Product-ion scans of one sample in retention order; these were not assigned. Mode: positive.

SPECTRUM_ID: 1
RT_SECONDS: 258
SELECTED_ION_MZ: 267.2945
#m/z (Th)	rel_int
92.0891	50
149.1338	58
158.9817	54
185.0763	15
211.2022	59
229.0171	32
233.1428	11
249.1430	64
254.2094	92
258.2032	31
261.0470	64
265.1431	100
265.1783	59
265.2333	68
//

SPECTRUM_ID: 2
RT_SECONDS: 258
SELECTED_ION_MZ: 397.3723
#m/z (Th)	rel_int
171.1116	67
187.9922	90
209.1484	68
217.0369	67
236.1511	89
241.1491	87
255.1715	71
277.1351	76
291.0982	78
299.0723	86
317.3362	92
341.0807	65
347.1822	65
347.2230	71
360.4346	100
390.1602	73
395.1987	79
395.2390	68
//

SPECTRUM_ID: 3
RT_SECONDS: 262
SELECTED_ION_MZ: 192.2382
#m/z (Th)	rel_int
92.0513	39
107.0863	46
119.0497	48
120.0519	59
120.0829	51
149.1295	46
151.9688	47
161.0588	100
166.0924	33
174.9884	41
176.0274	39
178.7969	5
//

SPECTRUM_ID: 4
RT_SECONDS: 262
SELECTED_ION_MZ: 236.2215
#m/z (Th)	rel_int
99.0125	63
131.0041	70
153.0246	100
165.0171	43
193.9735	57
198.1442	73
199.0584	56
207.0251	56
209.0487	71
211.0382	70
213.0810	43
227.0559	68
//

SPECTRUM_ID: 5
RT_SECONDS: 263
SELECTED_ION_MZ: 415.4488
#m/z (Th)	rel_int
107.0839	54
109.0993	46
124.0793	53
173.0991	57
181.0458	46
189.1107	78
191.0721	48
227.1269	100
227.1522	53
229.1057	46
261.1417	46
264.1018	46
299.2151	56
370.1990	49
377.2691	47
391.1416	52
398.2307	53
399.2341	78
//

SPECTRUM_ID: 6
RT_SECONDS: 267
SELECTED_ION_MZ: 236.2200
#m/z (Th)	rel_int
106.0841	60
107.0557	56
139.0075	95
164.9843	56
171.0961	45
171.1856	18
177.0868	100
179.0928	89
194.1236	45
199.1317	45
213.0466	58
213.0931	51
218.1476	48
221.0314	60
227.1193	45
231.0495	53
234.1448	55
236.2228	42
//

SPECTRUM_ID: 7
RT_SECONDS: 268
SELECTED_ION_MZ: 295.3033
#m/z (Th)	rel_int
107.0890	55
149.0967	51
151.1174	62
160.1407	64
161.1406	58
162.9999	67
179.1387	36
235.1332	68
235.2247	28
251.0996	59
262.1760	58
277.2257	59
284.1629	45
293.0938	48
293.1313	49
293.1694	67
293.2425	100
//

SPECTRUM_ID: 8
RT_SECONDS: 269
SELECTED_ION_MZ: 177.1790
#m/z (Th)	rel_int
81.9778	19
82.1165	22
105.0686	51
128.9883	65
130.1184	44
132.0045	70
136.9607	65
138.0434	40
138.1766	20
140.0376	57
142.9917	53
147.0603	47
148.0707	76
157.9940	58
158.1158	100
159.1064	68
160.0465	32
162.0793	54
//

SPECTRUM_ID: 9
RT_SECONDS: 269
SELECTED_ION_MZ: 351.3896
#m/z (Th)	rel_int
77.0425	86
99.9122	71
122.8883	71
147.1158	78
148.0005	76
228.1112	86
257.2382	73
261.0853	86
276.0975	83
290.3517	95
293.1668	71
315.1919	66
328.1312	78
332.1769	66
341.7942	100
343.2930	80
349.1896	88
349.2357	68
//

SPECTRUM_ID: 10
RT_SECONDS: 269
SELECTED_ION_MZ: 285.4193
#m/z (Th)	rel_int
121.1015	51
133.0444	55
133.0605	54
141.0874	54
141.1631	53
144.9853	52
152.9847	48
161.8717	41
177.1260	40
184.0700	52
185.1352	41
223.1349	35
226.2158	40
249.1835	39
251.1158	76
269.2078	37
271.1848	38
283.1722	100
//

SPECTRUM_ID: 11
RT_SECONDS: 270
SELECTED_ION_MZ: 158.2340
#m/z (Th)	rel_int
87.0867	54
97.9687	52
102.0911	100
106.9925	65
116.0058	28
119.0390	85
119.0716	82
141.9586	45
//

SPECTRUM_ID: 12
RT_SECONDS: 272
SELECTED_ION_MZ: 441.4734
#m/z (Th)	rel_int
123.0780	66
208.9694	71
251.1252	62
283.1743	85
284.9957	71
308.0963	68
321.2115	78
323.2425	90
337.1235	79
351.2241	63
364.1198	65
394.1877	69
421.2682	69
427.2285	69
438.2873	68
438.9791	63
439.1892	68
439.2292	100
//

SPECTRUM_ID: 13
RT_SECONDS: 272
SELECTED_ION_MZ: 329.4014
#m/z (Th)	rel_int
99.9937	55
112.9893	51
139.1166	56
147.1206	51
157.1178	50
174.1277	47
259.1053	46
273.1166	48
275.1956	49
284.0760	52
291.2134	46
293.0192	53
293.2111	100
294.1682	48
311.2273	91
327.1322	46
327.1766	56
327.6627	52
//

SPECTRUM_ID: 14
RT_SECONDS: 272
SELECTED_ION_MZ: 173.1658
#m/z (Th)	rel_int
84.9901	100
114.0982	79
121.0971	91
129.9845	70
132.0022	85
147.0072	91
155.1036	96
158.1090	91
173.1628	25
//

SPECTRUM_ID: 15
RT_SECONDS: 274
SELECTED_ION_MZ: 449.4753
#m/z (Th)	rel_int
123.0471	48
137.0576	68
165.0847	56
193.1278	47
231.1322	47
266.8654	44
267.0995	49
273.0048	48
307.1435	44
309.2114	61
313.9635	55
369.1336	70
373.1470	47
383.1647	45
391.2066	49
442.1908	52
442.7474	49
447.2650	100
//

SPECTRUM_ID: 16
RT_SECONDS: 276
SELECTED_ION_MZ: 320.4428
#m/z (Th)	rel_int
118.8741	73
151.0835	64
162.0009	73
163.1451	62
171.0799	62
225.1429	82
250.3126	25
257.1395	25
261.0952	34
266.2486	48
282.2115	82
283.0712	100
284.2575	41
301.1994	66
302.2639	39
303.0393	62
303.0670	64
305.2533	84
//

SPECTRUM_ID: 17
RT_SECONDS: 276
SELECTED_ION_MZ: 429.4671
#m/z (Th)	rel_int
105.0687	60
123.0406	60
129.9824	58
137.0959	56
176.1107	60
183.0969	53
186.9837	54
220.1343	68
222.0664	64
243.1213	53
255.1396	56
277.1733	60
293.1763	60
311.2164	60
363.1792	54
417.1458	54
424.8785	74
427.2244	100
//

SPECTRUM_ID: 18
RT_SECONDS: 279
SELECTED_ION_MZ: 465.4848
#m/z (Th)	rel_int
107.0830	87
137.0539	71
163.0688	77
181.1339	58
207.1398	68
211.0658	56
232.1772	84
235.0909	71
285.1806	86
299.2065	77
301.0334	56
321.1689	68
330.1022	58
394.2194	79
405.1948	66
427.3261	76
432.2349	100
463.2201	63
//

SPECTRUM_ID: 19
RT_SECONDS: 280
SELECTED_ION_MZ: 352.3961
#m/z (Th)	rel_int
156.0766	66
181.1205	75
201.0496	81
213.8617	87
218.1136	68
233.0209	62
253.1189	94
255.1331	77
279.1577	75
293.1829	92
294.1751	64
295.1383	60
313.2026	89
315.1884	81
319.2461	100
337.2552	94
346.2043	75
350.2963	83
//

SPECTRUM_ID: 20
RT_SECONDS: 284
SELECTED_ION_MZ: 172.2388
#m/z (Th)	rel_int
113.0190	100
126.0449	80
130.0095	100
130.9983	88
132.0000	49
160.0919	63
//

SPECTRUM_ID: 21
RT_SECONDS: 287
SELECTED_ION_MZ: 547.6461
#m/z (Th)	rel_int
111.0117	75
137.0558	78
191.0727	78
191.1360	80
199.1239	100
221.1118	78
233.0779	90
233.1113	75
267.0631	85
279.1767	92
335.1781	77
353.1350	97
399.1482	73
399.2317	73
450.0909	95
453.3303	77
459.2895	70
527.2892	75
//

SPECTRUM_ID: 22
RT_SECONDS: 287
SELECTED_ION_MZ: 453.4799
#m/z (Th)	rel_int
107.0868	62
108.9978	44
113.1244	54
121.0398	65
195.0955	49
212.1332	47
285.0856	58
313.0991	52
336.9545	53
339.0616	55
339.1972	58
399.1918	64
399.4463	48
421.2833	46
437.2411	47
437.7363	58
451.1806	100
451.2643	89
//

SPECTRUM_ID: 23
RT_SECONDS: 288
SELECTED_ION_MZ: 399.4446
#m/z (Th)	rel_int
107.0950	58
139.1110	74
151.9940	62
153.0901	61
171.1339	58
206.1283	65
240.0585	88
262.2206	59
318.6552	76
325.0736	59
325.1130	68
331.0996	65
339.2045	81
340.8409	62
345.2079	73
378.2098	74
381.2228	100
397.2274	65
//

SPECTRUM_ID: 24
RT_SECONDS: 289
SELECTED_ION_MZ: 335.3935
#m/z (Th)	rel_int
131.0037	75
151.8224	61
155.9568	72
159.1587	64
160.9964	58
169.1225	80
235.1420	64
244.7456	77
246.0947	71
261.1263	75
262.1401	75
279.1368	59
279.2233	65
282.8358	67
287.1387	61
291.1685	65
333.1595	100
333.2110	61
//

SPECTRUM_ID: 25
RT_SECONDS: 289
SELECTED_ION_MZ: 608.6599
#m/z (Th)	rel_int
119.0842	45
146.0266	48
151.0976	57
152.0996	61
190.1113	62
295.1887	46
349.1923	49
429.3221	45
475.3201	47
517.2036	46
541.2939	47
563.1526	45
590.3747	51
597.3351	44
605.3427	54
605.8372	62
606.2935	66
606.3402	100
//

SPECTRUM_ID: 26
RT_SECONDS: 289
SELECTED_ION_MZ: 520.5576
#m/z (Th)	rel_int
87.0326	58
154.1753	58
182.0933	62
205.1294	58
240.1418	62
286.8657	61
293.1819	58
306.1810	67
333.1558	74
357.2337	72
405.1936	65
417.2173	65
461.2446	100
461.2873	58
499.2478	71
500.2843	58
502.2801	78
518.3155	60
//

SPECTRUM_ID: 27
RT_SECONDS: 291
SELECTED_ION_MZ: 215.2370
#m/z (Th)	rel_int
78.8781	83
105.0478	57
131.9241	67
154.1283	100
159.9781	82
171.0142	63
171.8452	28
181.1574	67
185.0615	70
187.0700	90
194.0880	82
199.1070	85
206.1023	88
213.0965	35
//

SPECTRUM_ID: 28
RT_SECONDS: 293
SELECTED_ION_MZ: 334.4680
#m/z (Th)	rel_int
97.0642	28
131.0021	19
151.1534	29
174.2214	19
181.0954	19
190.0779	22
205.0776	20
217.1203	24
235.1353	19
248.1279	26
251.2500	23
280.2592	19
281.2600	22
297.1364	19
298.2708	28
309.0559	19
316.2830	100
317.2850	20
//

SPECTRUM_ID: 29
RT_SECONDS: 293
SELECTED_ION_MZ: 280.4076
#m/z (Th)	rel_int
92.1221	47
108.0813	69
148.9695	73
153.1291	42
170.0082	84
192.9084	78
238.0582	91
239.1678	65
240.0856	69
248.2407	49
249.8327	51
250.2543	67
255.0935	75
260.0464	100
260.2325	78
262.2683	53
269.8858	55
278.1696	58
//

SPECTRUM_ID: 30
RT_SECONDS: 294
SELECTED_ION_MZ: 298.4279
#m/z (Th)	rel_int
95.0478	23
120.0848	25
150.1301	29
165.0890	27
183.1011	23
213.7936	24
229.0665	29
233.1987	24
237.1901	28
245.1093	24
251.1711	24
253.2504	28
262.2468	31
264.1309	29
279.1660	25
280.2617	100
280.3041	33
282.2697	29
//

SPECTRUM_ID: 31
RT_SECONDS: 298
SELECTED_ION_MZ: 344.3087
#m/z (Th)	rel_int
95.0828	62
119.0839	97
129.1028	52
145.0181	54
161.0794	47
198.0438	54
221.1911	53
240.2308	100
244.0451	48
245.0751	66
249.1256	65
251.0791	56
282.6912	48
295.8379	66
303.0582	51
305.1575	59
311.9239	59
312.2227	48
//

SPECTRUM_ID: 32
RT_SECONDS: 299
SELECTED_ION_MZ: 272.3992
#m/z (Th)	rel_int
118.0571	15
120.9981	11
128.9538	13
137.0906	16
140.1077	13
141.1270	14
142.0290	13
158.8850	11
203.9340	17
211.0591	14
215.1109	17
224.2406	12
234.1511	11
236.2365	15
254.2460	100
255.2547	20
256.0800	17
263.1233	13
//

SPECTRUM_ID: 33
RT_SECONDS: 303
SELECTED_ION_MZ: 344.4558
#m/z (Th)	rel_int
109.0742	55
135.0036	61
135.0776	45
156.9964	55
162.1287	47
163.0319	52
174.0896	51
192.0384	45
193.1181	99
240.2238	100
248.1241	61
250.0775	48
279.2285	48
284.1175	53
285.2006	82
326.2929	52
329.2072	51
333.1686	66
//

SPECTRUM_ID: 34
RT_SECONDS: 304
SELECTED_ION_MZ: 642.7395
#m/z (Th)	rel_int
122.0286	100
141.0910	74
168.1037	88
245.0714	88
267.1561	75
336.1899	91
430.6939	94
459.2658	86
508.1902	82
509.2719	88
554.3217	78
594.2167	80
597.1987	82
601.3878	80
609.3187	100
617.9938	78
623.3377	78
641.2343	78
//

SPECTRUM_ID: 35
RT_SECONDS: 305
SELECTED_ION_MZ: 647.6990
#m/z (Th)	rel_int
107.0883	55
111.0803	60
134.9366	53
167.1145	56
206.0528	59
217.0816	57
221.1403	59
237.1222	56
291.1535	68
337.1063	59
344.1794	60
355.1928	55
385.2211	60
395.1980	100
407.2248	59
473.2464	60
555.7421	72
645.3897	87
//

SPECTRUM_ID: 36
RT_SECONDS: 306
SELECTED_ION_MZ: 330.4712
#m/z (Th)	rel_int
98.9868	31
106.0634	38
141.0864	30
171.0994	32
213.1072	33
239.0043	24
242.0904	27
264.2632	65
265.2728	43
270.9325	31
292.2038	24
293.2694	37
294.2106	31
294.2768	100
295.2730	73
296.2585	37
311.2140	33
312.2820	25
//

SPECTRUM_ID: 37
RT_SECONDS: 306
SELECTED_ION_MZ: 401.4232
#m/z (Th)	rel_int
108.8645	48
141.0392	54
153.0501	49
171.1377	100
195.1226	64
225.7984	54
282.1157	60
306.1659	66
307.1868	54
337.1950	51
339.1996	49
345.1327	54
378.8278	52
383.1388	51
398.7081	51
399.2126	61
399.2659	62
399.7193	56
//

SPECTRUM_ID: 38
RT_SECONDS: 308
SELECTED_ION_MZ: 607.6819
#m/z (Th)	rel_int
130.0811	100
159.0802	78
177.0876	77
258.0316	77
281.0471	86
287.1476	94
350.0777	86
351.2887	95
353.2083	78
360.0810	81
362.2516	84
401.2004	81
451.1323	78
520.1605	72
520.6917	72
522.1501	89
587.6871	98
605.3632	84
//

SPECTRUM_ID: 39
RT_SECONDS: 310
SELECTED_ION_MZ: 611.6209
#m/z (Th)	rel_int
125.0985	74
149.1319	74
173.0803	67
189.0938	71
203.1809	72
221.0840	98
252.0543	72
265.1337	71
285.2522	100
299.1386	89
309.1706	87
353.0135	69
403.2183	85
416.2241	71
440.6949	80
512.2217	75
559.3926	71
600.3391	69
//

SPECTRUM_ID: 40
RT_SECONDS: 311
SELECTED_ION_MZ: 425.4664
#m/z (Th)	rel_int
133.0844	41
142.9593	44
165.1215	35
189.0360	33
193.0485	43
226.1088	38
237.1860	34
265.1688	45
269.1300	37
333.6548	34
378.1956	44
383.9521	38
389.1905	39
401.2710	36
414.7550	52
423.1952	42
423.2394	56
423.7314	100
//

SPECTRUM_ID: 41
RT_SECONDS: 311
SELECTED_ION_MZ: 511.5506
#m/z (Th)	rel_int
149.0951	45
171.1338	60
172.1419	64
219.0999	37
263.1476	37
284.0330	40
303.1295	39
318.6814	43
379.0396	43
417.0274	46
458.2207	38
464.2375	42
492.3769	38
501.2870	75
508.2917	43
508.7923	100
509.2800	79
509.3258	46
//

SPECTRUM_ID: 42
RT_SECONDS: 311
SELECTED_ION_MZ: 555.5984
#m/z (Th)	rel_int
107.0840	42
113.8634	68
171.1589	42
248.1487	49
255.1654	38
263.1347	39
267.1230	50
330.2072	38
418.6991	42
424.2465	39
503.3175	38
508.1981	38
511.2709	38
537.3416	53
540.1841	38
545.7991	43
553.3073	57
553.3332	100
//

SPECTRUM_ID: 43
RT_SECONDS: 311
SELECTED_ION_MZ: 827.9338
#m/z (Th)	rel_int
109.1030	51
124.0744	51
169.0980	54
213.0194	55
219.1382	70
228.9240	62
233.0701	52
301.0752	51
303.2265	52
330.3121	62
364.1618	55
369.2141	58
424.2465	54
592.3060	57
691.3738	58
697.3984	52
698.6548	60
825.4701	100
//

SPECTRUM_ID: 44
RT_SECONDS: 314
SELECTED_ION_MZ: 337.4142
#m/z (Th)	rel_int
125.0951	35
135.0764	36
150.0869	32
176.1101	23
201.1590	32
209.0320	29
225.7812	31
229.1091	31
231.8731	27
292.0885	44
294.0164	26
307.1418	30
307.1697	44
321.1953	25
331.1999	24
335.1260	29
335.1843	36
335.2169	100
//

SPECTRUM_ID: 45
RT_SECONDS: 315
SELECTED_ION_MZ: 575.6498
#m/z (Th)	rel_int
85.0307	33
181.0851	28
213.0874	28
227.1236	100
242.1124	28
245.1363	48
319.1727	29
357.1794	29
369.2285	51
387.2379	51
388.2366	39
400.2379	33
415.2260	46
418.2317	28
539.3183	57
555.3564	33
557.3340	34
572.2227	29
//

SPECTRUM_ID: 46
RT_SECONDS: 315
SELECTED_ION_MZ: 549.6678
#m/z (Th)	rel_int
137.0421	74
148.0825	64
179.0372	63
179.0744	66
243.1228	83
245.1374	64
317.2170	64
343.2130	66
363.2443	77
369.1194	73
377.2142	77
393.2409	63
450.2529	63
467.2783	64
495.3266	61
540.8969	63
547.3066	70
547.3603	100
//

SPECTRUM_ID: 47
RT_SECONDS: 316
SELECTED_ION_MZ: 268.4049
#m/z (Th)	rel_int
115.0524	70
151.0268	14
163.0734	61
167.1025	64
170.1721	100
171.0948	85
180.1812	76
205.1263	71
229.1360	37
238.2451	78
240.0456	68
251.2506	88
//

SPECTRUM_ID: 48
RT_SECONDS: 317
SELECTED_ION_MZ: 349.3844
#m/z (Th)	rel_int
105.0646	43
167.1077	48
182.1765	42
198.0105	46
202.1025	46
232.1457	42
251.0891	43
296.1559	56
306.1764	41
315.6561	61
322.8340	44
329.1713	45
329.2345	42
331.1888	48
339.1518	40
339.1811	53
343.3015	41
347.1825	100
//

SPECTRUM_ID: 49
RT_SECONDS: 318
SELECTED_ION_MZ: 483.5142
#m/z (Th)	rel_int
121.1038	89
177.0990	84
233.0865	67
239.1340	100
253.1365	68
259.0238	67
295.2185	70
341.2365	74
365.2952	81
374.9377	88
410.2378	77
421.2935	77
435.2232	83
444.1854	98
451.3262	84
463.2184	70
466.2940	68
481.2330	70
//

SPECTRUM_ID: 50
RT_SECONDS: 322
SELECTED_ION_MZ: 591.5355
#m/z (Th)	rel_int
111.0395	40
131.0849	43
137.0570	83
199.1709	100
203.1111	38
247.0585	68
255.1606	37
262.1044	37
303.1414	38
309.1225	41
349.1555	38
353.2499	38
386.2260	42
541.3097	42
561.7482	39
571.3387	57
581.2310	41
584.0070	38
//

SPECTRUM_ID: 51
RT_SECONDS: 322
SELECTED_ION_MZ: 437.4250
#m/z (Th)	rel_int
107.0834	100
113.0996	84
134.0356	86
145.0980	82
161.0903	88
166.0782	82
167.1054	86
211.1145	86
251.1622	82
294.1772	86
303.1139	90
307.1806	84
359.1157	84
361.1170	88
377.8916	90
390.6734	90
435.2033	90
435.2702	90
//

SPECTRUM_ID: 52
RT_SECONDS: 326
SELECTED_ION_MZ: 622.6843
#m/z (Th)	rel_int
133.0792	34
199.1723	62
215.9822	40
259.1400	38
303.8561	39
336.1075	36
343.1443	38
365.1557	35
426.2265	33
434.2331	33
599.6723	44
601.3562	37
619.3356	69
619.3707	69
619.8708	88
620.3853	100
620.8677	67
621.0306	49
//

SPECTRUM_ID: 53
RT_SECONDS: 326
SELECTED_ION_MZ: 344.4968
#m/z (Th)	rel_int
94.0586	4
119.0853	4
132.9878	4
205.1105	5
225.2234	4
245.0393	4
249.1429	5
250.0765	4
278.2818	12
279.2863	6
290.2841	4
291.2701	5
308.0972	4
308.2936	100
309.2961	22
310.3000	5
311.9887	4
326.3026	22
//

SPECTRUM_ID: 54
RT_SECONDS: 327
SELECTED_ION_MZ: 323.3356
#m/z (Th)	rel_int
103.0559	48
109.0301	49
111.0128	48
119.0853	45
121.0957	41
133.0681	100
133.1003	51
142.0730	41
143.0733	51
175.0881	64
176.0900	77
185.0897	45
267.0965	46
283.0810	45
292.1140	48
293.7043	47
321.1722	52
321.2003	98
//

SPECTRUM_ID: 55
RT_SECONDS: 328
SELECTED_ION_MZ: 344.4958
#m/z (Th)	rel_int
149.1071	20
182.1267	19
242.2534	19
244.9366	20
247.1714	20
255.9030	21
263.1085	29
271.0557	22
278.2843	19
279.2309	20
280.2892	19
283.1881	32
292.2637	19
308.2943	100
309.2979	39
326.3023	50
327.1082	22
342.2097	26
//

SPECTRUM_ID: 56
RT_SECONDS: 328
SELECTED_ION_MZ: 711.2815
#m/z (Th)	rel_int
135.0009	45
163.0720	44
199.1663	100
225.1402	44
259.1024	44
320.2209	43
362.0305	45
391.4228	50
572.7455	44
683.7034	61
698.1860	49
707.4105	64
708.4286	74
708.8855	43
708.9636	70
709.3375	45
709.3855	46
709.4166	43
//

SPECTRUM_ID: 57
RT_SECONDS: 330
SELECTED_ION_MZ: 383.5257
#m/z (Th)	rel_int
187.9430	63
201.1544	54
243.1678	50
271.1866	62
290.2194	65
291.1964	48
293.2066	45
323.2222	76
337.1525	49
341.2348	47
354.0598	44
356.2159	62
364.2485	49
367.1746	47
373.2235	61
374.1736	49
381.2305	100
381.2860	62
//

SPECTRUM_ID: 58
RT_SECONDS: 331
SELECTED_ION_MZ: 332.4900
#m/z (Th)	rel_int
117.9243	28
195.0910	22
202.0641	31
213.1148	22
265.0840	22
267.2785	24
269.1555	22
270.1390	18
271.1603	26
282.1008	28
284.3209	19
288.2768	20
296.2261	21
296.2896	96
314.3023	100
314.3478	23
315.3028	26
330.2897	19
//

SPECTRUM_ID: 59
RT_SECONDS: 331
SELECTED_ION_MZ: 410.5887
#m/z (Th)	rel_int
123.0787	67
184.1649	70
195.1438	100
203.1006	85
209.1194	85
257.0500	92
265.1197	77
303.0700	65
322.2145	67
333.1672	86
342.0733	67
357.7007	82
364.9816	76
367.7009	79
371.1658	65
377.3247	68
398.0084	64
408.9917	76
//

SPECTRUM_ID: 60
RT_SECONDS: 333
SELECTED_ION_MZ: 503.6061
#m/z (Th)	rel_int
153.0886	76
195.1298	66
253.0808	82
282.2711	72
296.2260	84
297.8790	81
303.0941	69
387.2331	67
388.8284	66
405.2377	90
411.7244	76
441.2863	67
444.2589	67
445.2787	66
469.1495	67
485.3147	78
501.2547	100
501.3096	82
//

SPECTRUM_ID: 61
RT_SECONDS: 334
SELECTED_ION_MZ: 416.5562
#m/z (Th)	rel_int
116.8592	100
119.0960	66
120.0860	69
144.1030	63
160.8887	69
200.2127	93
206.0659	80
209.1105	60
254.0406	76
275.1655	60
299.1439	81
304.9813	87
335.1163	77
337.2689	63
384.2315	67
386.7200	60
409.7158	66
415.0454	74
//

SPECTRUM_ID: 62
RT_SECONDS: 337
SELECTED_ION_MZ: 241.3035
#m/z (Th)	rel_int
108.9947	61
138.0674	80
151.9166	63
153.0173	80
154.0973	100
157.1005	85
163.1430	59
164.1433	59
166.0660	59
181.0433	58
183.0891	32
183.1403	90
186.1251	80
187.1145	37
223.1232	66
239.0918	56
239.1169	66
//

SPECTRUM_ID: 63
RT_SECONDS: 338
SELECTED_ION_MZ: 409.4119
#m/z (Th)	rel_int
136.9196	93
192.1068	69
203.9013	58
207.0960	61
228.1748	58
239.1818	70
245.1392	58
265.0131	60
269.1134	61
294.9061	58
323.1939	60
333.2512	58
349.2430	63
366.1500	63
373.2431	85
373.2738	63
383.2541	58
407.2487	100
//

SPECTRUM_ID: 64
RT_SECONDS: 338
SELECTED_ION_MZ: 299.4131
#m/z (Th)	rel_int
111.1156	42
122.0568	52
123.1120	45
124.9023	30
133.0613	35
136.0410	39
169.0539	58
213.8419	44
215.1416	43
221.1928	46
256.1515	35
269.0775	37
282.2114	33
282.2813	100
283.2771	70
284.3011	35
284.3548	49
297.1965	33
//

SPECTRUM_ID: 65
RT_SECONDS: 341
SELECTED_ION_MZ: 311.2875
#m/z (Th)	rel_int
132.0830	35
142.9416	100
185.0275	37
201.0952	63
215.1561	43
233.1123	44
252.1355	53
265.1425	46
275.1990	57
277.2162	39
293.2408	42
294.1649	62
294.2434	45
295.2340	45
296.2895	43
303.1914	52
309.1345	47
309.1905	38
//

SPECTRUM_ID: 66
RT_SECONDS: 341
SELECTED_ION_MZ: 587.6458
#m/z (Th)	rel_int
105.0123	67
143.1042	58
198.1350	48
208.0620	71
244.1058	49
324.2856	56
348.8562	61
399.2389	100
415.3138	54
416.9536	66
437.8659	52
569.4122	53
571.3605	62
573.2598	48
575.7876	57
581.8672	66
585.0731	76
585.4390	54
//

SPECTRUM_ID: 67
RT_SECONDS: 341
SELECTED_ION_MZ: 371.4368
#m/z (Th)	rel_int
125.1025	56
131.0856	52
151.1060	49
171.1090	96
185.8783	56
255.2191	49
269.2635	37
294.2024	47
311.1242	100
323.0864	40
330.8543	50
339.2420	50
351.2611	56
357.2081	38
360.7368	58
369.2136	41
369.2650	82
369.3015	50
//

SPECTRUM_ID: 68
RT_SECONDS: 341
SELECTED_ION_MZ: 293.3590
#m/z (Th)	rel_int
137.0663	26
142.1205	38
153.0223	22
157.9472	19
160.1316	100
173.1268	23
183.1000	26
217.1922	23
222.1051	20
224.0964	23
235.1278	20
236.1113	19
243.0220	25
250.1112	19
255.1369	19
273.2090	22
275.1888	47
291.1151	18
//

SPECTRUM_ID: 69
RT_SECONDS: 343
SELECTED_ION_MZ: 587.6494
#m/z (Th)	rel_int
119.0831	56
185.0923	57
199.1703	63
229.1553	57
284.0457	69
303.1392	59
333.1707	65
348.7332	62
389.2288	100
419.2805	70
435.0761	56
449.2006	58
470.2277	65
492.2918	57
562.9725	83
569.3250	64
570.3316	69
585.4384	65
//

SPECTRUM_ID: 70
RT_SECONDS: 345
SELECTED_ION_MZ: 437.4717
#m/z (Th)	rel_int
171.1063	67
175.1090	60
177.1264	62
199.1667	100
209.1539	58
213.1119	68
239.1477	75
241.1952	69
276.9014	68
330.2391	57
357.0236	60
360.1510	64
389.9830	59
396.1448	62
398.2466	62
421.2918	65
434.7277	69
435.2685	100
//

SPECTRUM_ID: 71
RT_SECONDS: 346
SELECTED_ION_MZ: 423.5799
#m/z (Th)	rel_int
113.0958	34
131.0354	38
144.0889	34
155.1463	37
238.1149	35
245.1139	40
282.0941	34
293.1690	37
318.2794	38
320.2905	100
321.2255	34
321.2888	56
339.1575	33
353.1205	37
388.8364	33
390.2699	34
411.1918	50
416.9940	33
//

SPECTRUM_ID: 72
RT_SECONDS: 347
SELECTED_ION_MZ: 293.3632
#m/z (Th)	rel_int
143.0828	43
149.1046	60
151.0082	61
151.1156	91
158.0772	46
160.1341	68
173.1268	49
177.1265	100
200.1454	36
223.1293	45
230.1989	43
233.0788	37
247.2057	41
257.1969	62
275.1966	74
276.2012	42
289.0816	44
291.1957	36
//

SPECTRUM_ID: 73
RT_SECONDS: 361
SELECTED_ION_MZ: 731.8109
#m/z (Th)	rel_int
102.0702	57
144.0742	52
218.1075	58
227.2013	54
228.2161	63
323.2286	62
325.1776	58
680.4069	88
702.4201	80
702.9185	86
703.4136	55
705.6857	52
713.3958	59
727.9049	62
728.9229	87
729.4099	54
729.4507	100
729.9141	68
//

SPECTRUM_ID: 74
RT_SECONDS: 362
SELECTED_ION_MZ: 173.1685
#m/z (Th)	rel_int
130.0099	83
153.1229	68
155.9749	100
171.0591	40
//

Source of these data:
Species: Homo sapiens
Acquired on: maXis
This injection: clinical group: healthy; material: skin swab; extract: ethanol-water (1:1); method: electrospray ionization (positive), C18 reverse phase, maXis Impact
Study: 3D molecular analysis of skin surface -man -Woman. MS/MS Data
